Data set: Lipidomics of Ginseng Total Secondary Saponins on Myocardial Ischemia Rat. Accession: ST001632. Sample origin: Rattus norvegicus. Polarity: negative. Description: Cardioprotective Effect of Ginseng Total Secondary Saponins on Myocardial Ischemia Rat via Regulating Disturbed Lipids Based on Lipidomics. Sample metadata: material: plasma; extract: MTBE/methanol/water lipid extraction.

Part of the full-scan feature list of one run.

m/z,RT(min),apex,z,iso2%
742.540,12.35,3.5e4,1,-
401.285,12.35,2.1e4,2,-
792.533,12.37,2.5e4,1,-
861.550,12.38,1.4e5,1,13
870.549,12.38,3.3e4,1,14
764.546,12.40,2.0e4,1,-
803.544,12.40,1.5e4,-,-
862.597,12.40,1.2e4,1,-
761.583,12.40,8.4e3,-,-
738.509,12.40,7.4e3,-,-
414.288,12.42,3.1e4,2,-
768.556,12.42,9.5e3,1,-
414.293,12.42,7.1e3,-,-
828.576,12.43,8.8e5,1,12
896.564,12.43,2.6e4,1,-
819.551,12.43,1.9e4,1,12
818.548,12.43,1.8e4,-,-
845.567,12.43,1.0e4,1,-
764.524,12.43,6.8e3,-,-
746.514,12.45,2.3e4,1,15
714.509,12.45,2.3e4,1,-
600.390,12.45,9.2e3,-,-
887.565,12.47,5.9e5,1,13
840.576,12.47,9.1e4,1,13
911.566,12.47,4.9e4,1,-
810.566,12.47,4.9e4,1,-
790.561,12.47,2.5e4,1,-
740.493,12.47,2.4e4,1,-
443.783,12.47,1.9e4,2,-
955.554,12.47,8.3e3,1,-
716.475,12.47,7.8e3,-,-
851.629,12.47,6.9e3,1,-
772.529,12.49,1.0e4,1,-
878.591,12.50,1.3e6,1,12
812.581,12.50,1.2e5,1,15
439.296,12.50,4.0e4,2,-
868.563,12.50,3.0e4,1,21
439.301,12.50,9.9e3,-,-
816.576,12.52,1.1e5,1,14
946.580,12.52,4.9e4,1,18
895.582,12.52,1.8e4,-,-
740.524,12.52,6.7e3,-,-
838.597,12.54,1.2e5,1,14
904.608,12.54,1.6e4,1,-
899.566,12.54,1.1e4,1,-
786.566,12.54,1.1e4,-,-
788.582,12.55,3.0e4,1,-
864.613,12.55,1.1e4,1,-
866.592,12.55,9.4e3,1,-
803.197,12.55,8.3e3,-,-
778.560,12.57,4.9e5,1,10
775.597,12.57,1.8e5,1,13
913.582,12.57,8.1e4,1,20
722.514,12.57,4.8e4,1,-
846.548,12.57,2.3e4,-,-
795.551,12.57,1.3e4,-,-
843.583,12.57,1.0e4,-,-
828.554,12.57,7.6e3,-,-
880.608,12.59,2.4e5,1,14
842.593,12.59,2.7e4,1,14
402.288,12.59,2.3e4,2,-
748.530,12.59,1.9e4,1,-
794.548,12.59,1.3e4,-,-
801.613,12.59,1.2e4,1,-
814.598,12.59,1.2e4,-,-
790.540,12.59,9.4e3,-,-
440.304,12.59,7.7e3,-,-
804.576,12.61,6.3e5,1,11
872.564,12.61,2.6e4,1,-
837.551,12.61,1.4e4,1,-
744.556,12.61,1.4e4,1,-
844.564,12.62,5.3e4,1,25
427.301,12.62,3.0e4,2,-
871.582,12.62,2.1e4,1,-
855.619,12.62,8.8e3,-,-
854.591,12.64,3.5e6,1,12
427.296,12.64,1.0e5,2,-
922.580,12.64,4.1e4,1,15
804.557,12.66,2.9e4,1,-
794.571,12.66,1.6e4,1,-
827.630,12.66,1.6e4,1,15
863.566,12.67,1.3e4,1,-
582.511,12.67,1.1e4,-,-
415.296,12.69,8.9e4,2,-
415.301,12.69,2.5e4,2,-
889.582,12.69,1.7e4,1,-
832.576,12.69,8.1e3,-,-
831.636,12.69,7.8e3,1,-
830.591,12.71,2.8e6,1,10
820.564,12.71,4.0e4,1,25
770.571,12.71,2.5e4,1,-
830.388,12.71,6.7e3,3,-
898.580,12.72,7.1e4,1,15
853.644,12.72,2.4e4,-,-
914.553,12.72,7.7e3,-,-
880.608,12.74,1.1e5,-,-
766.540,12.74,6.7e4,1,11
716.524,12.74,7.1e3,-,-
792.577,12.76,2.0e4,1,-
856.607,12.77,1.3e6,1,12
428.304,12.77,4.1e4,2,-
924.596,12.77,3.5e4,1,-
846.579,12.77,3.3e4,-,-
847.582,12.77,3.2e4,1,-
774.545,12.77,2.9e4,1,-
428.309,12.77,1.1e4,2,-
796.587,12.77,9.7e3,1,-
868.608,12.79,9.3e4,1,13
764.582,12.79,7.5e4,1,8
742.540,12.79,5.2e4,1,-
762.567,12.79,2.1e4,1,-
866.629,12.79,1.5e4,1,-
789.614,12.79,1.0e4,-,-
802.561,12.81,4.1e4,-,-
818.593,12.81,4.0e4,1,12
838.597,12.81,2.6e4,1,9
788.582,12.81,1.4e4,1,19
906.624,12.81,6.7e3,-,-
790.598,12.83,1.1e5,1,10
840.613,12.83,7.8e4,1,12
841.645,12.83,1.7e4,1,-
858.584,12.83,8.4e3,1,-
815.630,12.83,6.8e3,-,-
882.623,12.84,2.0e5,1,12
844.608,12.84,1.4e5,1,13
873.599,12.84,1.7e4,1,13
950.612,12.84,1.1e4,1,-
441.312,12.84,7.2e3,-,-
776.561,12.86,2.5e4,1,-
885.551,12.86,2.0e4,1,10
892.645,12.86,1.1e4,1,-
912.596,12.86,1.0e4,1,-
872.597,12.86,7.7e3,-,-
814.597,12.86,7.0e3,1,-
816.613,12.88,2.1e4,1,-
803.564,12.88,1.8e4,-,-
850.561,12.88,1.0e4,-,-
747.566,12.88,8.7e3,-,-
750.545,12.90,1.3e5,1,7
870.624,12.90,1.7e4,1,26
778.577,12.90,1.2e4,1,-
818.532,12.90,7.6e3,1,-
806.592,12.92,4.1e5,1,11
874.580,12.92,3.2e4,1,7
796.564,12.92,1.7e4,1,-
700.529,12.92,1.4e4,1,-
403.296,12.92,1.3e4,-,-
908.640,12.93,1.3e4,1,-
891.598,12.93,1.1e4,1,-
890.567,12.93,7.7e3,1,30
832.607,12.95,1.4e6,1,12
803.629,12.95,8.7e4,1,11
900.595,12.95,6.4e4,1,14
416.304,12.95,4.3e4,2,-
822.580,12.95,3.9e4,1,29
833.589,12.95,1.8e4,1,-
752.562,12.95,1.3e4,1,-
416.309,12.95,1.1e4,-,-
772.587,12.95,9.5e3,1,-
871.616,12.95,8.3e3,1,22
829.645,12.97,2.9e5,1,13
726.546,12.97,2.6e4,1,-
849.598,12.97,2.1e4,1,13
926.612,12.97,9.8e3,1,-
819.616,12.97,9.3e3,1,-
855.659,12.99,1.4e6,1,13
858.623,12.99,2.5e5,1,11
427.830,12.99,3.7e4,2,-
877.216,12.99,2.2e4,1,48
427.835,12.99,1.1e4,2,-
848.595,12.99,8.6e3,-,-
414.822,12.99,8.4e3,2,-
429.312,12.99,7.1e3,-,-
923.649,13.00,5.4e4,1,17
845.632,13.00,4.0e4,1,18
897.632,13.00,2.6e4,1,12
795.639,13.00,1.2e4,1,-
728.561,13.00,9.7e3,-,-
884.640,13.02,3.4e4,1,-
872.651,13.02,2.8e4,1,13
913.620,13.02,7.9e3,1,43
820.607,13.06,1.3e4,1,22
744.556,13.07,1.4e4,1,-
826.560,13.09,6.5e4,1,22
846.623,13.09,2.8e4,1,24
853.578,13.09,2.1e4,-,-
910.656,13.09,1.2e4,1,-
875.687,13.11,3.8e4,1,13
778.577,13.11,3.7e4,1,-
817.644,13.13,4.5e4,1,13
792.614,13.13,1.1e4,1,-
868.645,13.15,2.9e4,1,14
894.660,13.15,1.5e4,1,-
818.629,13.15,9.7e3,1,-
872.638,13.15,9.5e3,1,-
885.631,13.15,7.1e3,1,-
888.679,13.15,6.6e3,1,-
843.660,13.16,4.4e5,1,12
911.648,13.16,4.6e4,1,15
860.651,13.16,2.6e4,1,20
869.677,13.16,2.2e4,1,14
920.677,13.16,1.5e4,1,24
421.830,13.16,1.4e4,2,-
901.619,13.16,9.3e3,1,-
833.632,13.18,3.2e4,1,9
804.591,13.18,1.2e4,-,-
872.685,13.20,1.5e4,1,16
806.608,13.20,1.0e4,1,-
828.578,13.20,7.3e3,-,-
834.624,13.22,1.4e5,1,13
902.611,13.22,1.3e4,1,-
851.614,13.22,1.1e4,1,-
824.595,13.22,9.3e3,-,-
860.639,13.24,7.9e4,1,14
936.671,13.24,1.6e4,-,-
728.561,13.24,1.4e4,1,-
910.655,13.24,1.3e4,-,-
780.593,13.26,1.9e4,1,-
926.667,13.27,6.2e4,-,-
849.642,13.27,2.4e4,-,-
870.668,13.27,7.6e3,-,-
876.673,13.27,7.4e3,-,-
857.675,13.29,3.0e6,1,12
428.838,13.29,8.8e4,2,-
428.843,13.29,2.6e4,2,-
858.574,13.29,7.2e3,1,-
831.660,13.31,6.5e5,1,13
797.655,13.31,3.3e4,1,15
771.639,13.31,1.5e4,1,-
754.576,13.31,1.1e4,1,-
832.643,13.31,9.9e3,-,-
858.610,13.31,7.8e3,-,-
847.647,13.32,8.3e4,1,16
874.666,13.32,5.3e4,1,-
899.647,13.32,5.2e4,1,13
415.830,13.32,2.6e4,2,-
886.655,13.32,2.0e4,1,-
857.643,13.32,1.9e4,1,-
821.632,13.32,1.8e4,1,30
912.670,13.32,1.5e4,1,34
941.637,13.32,1.4e4,1,-
756.592,13.32,1.4e4,1,-
850.646,13.32,1.3e4,1,-
857.739,13.32,1.2e4,1,-
896.687,13.32,1.2e4,1,-
925.663,13.34,1.2e5,-,-
883.691,13.34,2.4e4,-,-
927.670,13.34,1.8e4,-,-
942.657,13.34,6.6e3,-,-
951.235,13.36,3.7e4,1,54
854.673,13.37,2.6e4,1,18
915.636,13.37,1.7e4,1,40
690.605,13.37,1.6e4,1,-
993.652,13.37,1.1e4,1,-
939.643,13.37,6.8e3,-,-
828.658,13.39,2.3e4,1,-
715.471,13.41,3.6e4,1,-
859.696,13.41,2.1e4,-,-
860.698,13.41,1.9e4,1,-
806.608,13.43,1.1e4,1,-
922.692,13.43,7.6e3,1,-
833.679,13.43,6.8e3,1,-
877.702,13.45,1.7e4,1,19
808.624,13.45,1.2e4,1,-
896.675,13.45,8.2e3,1,-
871.692,13.46,1.3e5,1,12
939.678,13.46,9.5e3,1,-
900.670,13.46,8.9e3,-,-
845.675,13.48,1.2e6,1,13
913.664,13.48,1.2e5,1,14
862.666,13.48,5.3e4,1,-
835.647,13.48,4.9e4,1,26
422.838,13.48,3.3e4,2,-
903.635,13.48,2.0e4,1,23
785.655,13.48,1.6e4,1,-
929.637,13.48,1.2e4,1,-
981.652,13.48,1.1e4,1,-
884.687,13.48,1.1e4,1,-
422.843,13.48,9.9e3,2,-
930.657,13.48,8.9e3,-,-
861.663,13.48,7.8e3,-,-
710.631,13.50,9.2e3,1,-
874.700,13.54,3.9e4,1,17
864.673,13.54,9.8e3,1,-
828.694,13.54,6.9e3,-,-
842.674,13.55,2.9e4,1,12
938.687,13.55,1.2e4,1,-
964.704,13.55,8.5e3,1,-
678.605,13.55,8.3e3,1,-
756.593,13.57,1.1e4,1,-
888.670,13.57,9.3e3,1,-
854.577,13.57,7.9e3,-,-
996.671,13.61,7.9e3,-,-
829.559,13.61,7.0e3,-,-
914.686,13.63,1.7e4,1,-
852.663,13.63,1.3e4,1,-
758.609,13.63,1.1e4,1,-
944.673,13.63,9.2e3,-,-
872.683,13.63,8.3e3,-,-
953.696,13.63,6.8e3,-,-
927.679,13.64,1.7e5,1,16
885.707,13.64,6.1e4,1,13
943.653,13.64,2.1e4,1,-
677.498,13.64,7.1e3,1,-
859.690,13.66,2.7e6,1,12
429.845,13.66,8.2e4,2,-
876.682,13.66,5.7e4,1,14
799.670,13.66,3.6e4,1,10
429.851,13.66,2.4e4,2,-
898.702,13.66,1.6e4,1,-
698.630,13.66,1.2e4,1,-
860.733,13.66,1.0e4,1,-
860.769,13.66,7.7e3,-,-
919.645,13.66,7.4e3,1,-
646.615,13.68,1.4e4,1,-
692.620,13.69,1.1e5,1,11
849.663,13.69,7.0e4,1,31
666.604,13.69,4.6e4,1,-
731.632,13.69,8.9e3,1,-
620.599,13.69,7.7e3,-,-
917.651,13.71,2.5e4,1,-
682.591,13.71,2.0e4,1,-
995.668,13.71,1.4e4,-,-
656.576,13.71,8.4e3,1,-
709.610,13.71,8.0e3,1,-
760.608,13.71,7.2e3,-,-
856.689,13.73,8.8e4,1,17
846.661,13.73,1.1e4,1,-
810.684,13.73,1.0e4,1,-
1025.256,13.77,4.2e4,1,67
873.707,13.82,4.3e5,1,13
713.474,13.82,1.2e5,1,-
941.695,13.82,4.6e4,1,14
863.679,13.82,3.0e4,1,28
890.698,13.82,2.3e4,1,20
436.854,13.82,1.5e4,2,-
931.667,13.82,1.3e4,1,24
712.647,13.84,5.3e4,1,10
740.494,13.84,4.0e4,1,-
600.391,13.84,1.4e4,1,-
702.618,13.84,1.3e4,1,32
666.641,13.84,1.3e4,1,-
1009.684,13.84,8.2e3,1,-
729.638,13.84,7.4e3,1,-
680.620,13.87,1.1e5,1,9
670.592,13.87,2.3e4,1,29
706.636,13.87,1.4e4,1,-
697.611,13.87,1.3e4,-,-
634.615,13.87,1.2e4,-,-
870.705,13.87,1.0e4,1,-
802.562,13.98,3.0e4,1,-
726.663,14.02,1.3e4,1,-
887.724,14.04,3.6e4,1,14
960.745,14.04,7.3e3,1,-
720.652,14.06,2.7e4,1,-
694.636,14.07,5.6e5,1,10
684.607,14.07,9.3e4,1,29
711.626,14.07,6.3e4,1,9
648.631,14.07,3.6e4,1,10
762.624,14.07,2.8e4,1,11
733.648,14.07,1.7e4,1,-
1099.277,14.20,2.9e4,1,89
696.652,14.20,7.2e3,1,-
708.652,14.24,7.4e4,1,13
698.623,14.24,2.3e4,1,30
662.647,14.24,7.8e3,1,-
725.642,14.26,1.0e4,1,-
988.777,14.38,8.9e3,1,-
722.668,14.49,1.3e4,1,-
868.742,14.53,7.0e3,1,-
1173.296,14.73,1.4e4,1,78
868.741,14.73,8.6e3,1,-
885.552,14.91,9.6e3,-,-
854.594,14.97,2.6e4,-,-
830.593,14.97,2.0e4,-,-
850.562,14.97,8.3e3,1,-
831.597,15.02,1.0e4,-,-
713.474,15.20,3.7e4,1,27
740.494,15.20,1.0e4,1,-
828.555,15.71,9.2e3,-,-
713.474,15.73,5.2e4,1,33
740.494,15.73,2.1e4,1,-
853.579,15.73,1.1e4,-,-
978.853,16.01,1.4e4,1,24
978.853,16.32,2.2e4,1,21
952.837,16.35,8.0e3,1,-
966.853,16.39,7.8e3,1,-
966.853,16.70,1.2e4,1,-
970.840,16.70,7.0e3,1,-
980.869,16.72,3.3e4,1,26
956.868,16.95,8.0e3,1,-
980.869,17.03,4.6e4,1,21
970.840,17.05,7.4e3,1,-
